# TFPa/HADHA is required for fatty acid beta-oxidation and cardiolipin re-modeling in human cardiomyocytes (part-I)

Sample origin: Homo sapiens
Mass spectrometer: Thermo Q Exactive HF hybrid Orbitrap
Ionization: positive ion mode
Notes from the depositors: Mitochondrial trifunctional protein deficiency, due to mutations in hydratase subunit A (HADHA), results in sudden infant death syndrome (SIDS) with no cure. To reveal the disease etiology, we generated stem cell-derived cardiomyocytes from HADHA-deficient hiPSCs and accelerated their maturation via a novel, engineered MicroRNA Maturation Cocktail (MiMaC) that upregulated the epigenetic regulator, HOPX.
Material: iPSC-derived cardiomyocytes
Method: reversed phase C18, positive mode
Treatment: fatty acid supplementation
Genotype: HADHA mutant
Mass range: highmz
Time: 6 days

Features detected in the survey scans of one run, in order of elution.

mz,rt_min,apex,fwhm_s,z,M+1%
1520.184,12.27,6.6e4,2,-,-
1504.268,12.27,6.1e4,17,-,-
1399.111,12.27,5.6e4,1,1,100
1578.143,12.27,5.4e4,2,1,113
1489.247,12.27,5.4e4,2,1,108
1347.131,12.27,5.2e4,11,-,-
1399.518,12.27,4.7e4,2,1,119
1426.324,12.27,4.7e4,2,-,-
1638.104,12.27,4.7e4,2,1,79
1461.218,12.27,4.2e4,16,-,-
1455.373,12.27,3.7e4,2,1,140
1835.488,12.27,3.5e4,1,1,46
1289.230,12.28,9.8e4,2,1,90
1329.235,12.28,8.4e4,2,1,103
1303.247,12.30,6.0e4,3,1,85
1373.254,12.31,4.0e4,2,1,110
1472.324,12.32,1.1e5,2,1,128
1317.263,12.32,6.1e4,2,1,94
1219.153,12.32,5.9e4,2,1,88
1530.291,12.32,5.4e4,2,1,105
1331.278,12.33,5.1e4,2,1,96
1397.301,12.33,3.9e4,2,1,118
1225.837,12.34,4.8e4,2,1,64
1328.115,12.35,1.3e5,2,1,97
1440.240,12.35,8.5e4,2,1,104
1348.133,12.35,5.3e4,12,-,-
1223.837,12.35,4.0e4,2,-,-
1345.297,12.35,4.0e4,2,1,104
1535.440,12.36,2.7e5,2,1,121
1260.090,12.38,4.4e4,2,1,94
1603.503,12.40,3.5e4,2,1,136
1375.219,12.43,3.4e4,3,1,34
1373.212,12.44,6.5e4,3,1,98
1735.530,12.48,3.3e4,2,1,128
1709.515,12.49,5.3e4,2,1,125
1528.438,12.49,3.3e4,2,-,-
1358.270,12.51,3.5e4,2,1,103
1595.498,12.53,6.1e4,2,1,126
1501.347,12.59,1.8e5,2,1,118
1506.300,12.60,7.4e4,2,1,116
